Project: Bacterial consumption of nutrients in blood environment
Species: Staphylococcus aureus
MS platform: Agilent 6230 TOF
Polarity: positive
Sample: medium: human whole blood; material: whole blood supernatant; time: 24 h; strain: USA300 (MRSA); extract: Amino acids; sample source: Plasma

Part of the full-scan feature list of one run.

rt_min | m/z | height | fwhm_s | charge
2.00 | 179.081 | 4.9e4 | 6 | -
2.00 | 484.249 | 4.2e4 | 6 | 1
2.03 | 409.176 | 1.2e5 | 6 | 1
2.03 | 353.112 | 8.6e4 | 6 | -
2.03 | 397.203 | 4.1e4 | 6 | 1
2.03 | 134.105 | 4.1e4 | 6 | -
2.10 | 273.087 | 1.0e6 | 6 | 1
2.10 | 210.136 | 3.9e4 | 4 | -
2.12 | 334.085 | 1.4e5 | 7 | 1
2.12 | 197.105 | 5.9e4 | 5 | -
2.18 | 100.076 | 2.8e6 | 7 | -
2.18 | 158.119 | 5.4e5 | 7 | 1
2.18 | 141.102 | 3.1e5 | 7 | 1
2.18 | 199.147 | 2.9e5 | 5 | 1
2.18 | 139.078 | 5.9e4 | 6 | -
2.18 | 539.211 | 5.2e4 | 15 | -
2.18 | 466.115 | 4.5e4 | 112 | 1
2.20 | 157.027 | 6.4e5 | 10 | 1
2.20 | 409.186 | 1.7e5 | 16 | 1
2.20 | 353.124 | 1.7e5 | 10 | 1
2.20 | 198.052 | 1.6e5 | 11 | 1
2.20 | 215.070 | 1.0e5 | 11 | -
2.20 | 160.132 | 9.1e4 | 9 | -
2.20 | 146.117 | 6.1e4 | 11 | -
2.20 | 410.052 | 4.2e4 | 105 | 1
2.20 | 217.089 | 4.0e4 | 9 | -
2.22 | 98.984 | 4.3e5 | 10 | -
2.22 | 140.011 | 4.7e4 | 10 | -
2.22 | 171.043 | 4.3e4 | 11 | -
2.23 | 496.288 | 4.2e4 | 10 | 1
2.25 | 397.215 | 4.1e4 | 11 | 1
2.32 | 137.046 | 3.9e6 | 8 | 1
2.32 | 273.088 | 1.8e6 | 8 | 1
2.32 | 178.074 | 5.9e5 | 8 | -
2.32 | 195.090 | 5.4e5 | 8 | 1
2.32 | 210.137 | 1.3e5 | 7 | 1
2.32 | 197.106 | 9.9e4 | 8 | -
2.32 | 266.201 | 9.7e4 | 7 | 1
2.32 | 183.090 | 9.5e4 | 10 | -
2.32 | 179.087 | 8.1e4 | 4 | -
2.32 | 295.070 | 6.7e4 | 9 | 1
2.37 | 262.064 | 7.0e4 | 7 | -
2.40 | 153.067 | 8.5e4 | 7 | 1
2.42 | 126.022 | 1.1e5 | 8 | -
2.42 | 79.021 | 5.8e4 | 8 | -
2.42 | 251.040 | 4.2e4 | 7 | -
2.43 | 167.051 | 4.9e4 | 10 | -
2.47 | 75.044 | 8.2e4 | 81 | -
2.47 | 212.106 | 7.8e4 | 9 | -
2.48 | 59.057 | 3.8e6 | 184 | -
2.48 | 117.093 | 2.2e6 | 83 | -
2.48 | 119.098 | 6.6e5 | 67 | -
2.48 | 102.088 | 2.8e5 | 72 | -
2.48 | 84.081 | 1.6e5 | 77 | -
2.48 | 129.102 | 6.4e4 | 89 | -
2.48 | 133.091 | 6.3e4 | 12 | -
2.48 | 89.063 | 5.9e4 | 77 | -
2.48 | 147.103 | 5.5e4 | 100 | -
2.48 | 148.129 | 4.0e4 | 77 | -
2.52 | 338.345 | 1.8e5 | 94 | 1
2.52 | 88.076 | 1.6e5 | 80 | -
2.52 | 158.155 | 7.7e4 | 76 | 1
2.53 | 143.118 | 6.8e4 | 80 | -
2.58 | 282.283 | 9.0e4 | 79 | -
2.62 | 482.323 | 9.6e4 | 13 | 1
2.65 | 199.110 | 5.4e4 | 26 | -
2.67 | 153.067 | 1.1e5 | 8 | 1
2.67 | 216.100 | 3.7e4 | 18 | -
2.68 | 79.021 | 7.0e4 | 8 | -
2.70 | 148.098 | 6.6e4 | 87 | -
2.72 | 126.022 | 1.3e5 | 10 | 1
2.72 | 251.040 | 5.9e4 | 8 | -
2.72 | 378.196 | 5.8e4 | 182 | -
2.73 | 167.051 | 5.6e4 | 12 | -
2.73 | 184.066 | 4.0e4 | 12 | -
2.73 | 466.335 | 3.7e4 | 12 | 1
2.80 | 60.045 | 9.2e6 | 87 | -
2.80 | 118.086 | 4.3e6 | 84 | -
2.80 | 120.102 | 1.9e5 | 84 | -
2.82 | 484.260 | 5.6e4 | 190 | -
2.85 | 101.072 | 1.5e6 | 93 | -
2.85 | 106.086 | 1.1e5 | 100 | -
2.88 | 438.302 | 3.7e4 | 10 | 1
2.93 | 123.057 | 2.3e5 | 16 | -
2.93 | 164.086 | 4.6e4 | 17 | -
2.98 | 482.324 | 1.3e5 | 10 | 1
2.98 | 502.296 | 7.7e4 | 12 | 1
3.00 | 258.221 | 1.5e5 | 10 | -
3.00 | 185.131 | 1.0e5 | 10 | 1
3.00 | 314.289 | 5.1e4 | 10 | 1
3.00 | 134.082 | 4.2e4 | 88 | -
3.00 | 525.273 | 3.8e4 | 15 | -
3.03 | 480.312 | 1.1e5 | 10 | 1
3.05 | 133.094 | 4.7e4 | 7 | -
3.10 | 478.296 | 8.2e4 | 11 | 1
3.15 | 454.297 | 1.0e5 | 11 | 1
3.18 | 133.090 | 4.3e4 | 66 | -
3.23 | 353.226 | 8.5e4 | 190 | -
3.25 | 188.203 | 5.0e4 | 140 | -
3.30 | 130.160 | 2.3e6 | 142 | -
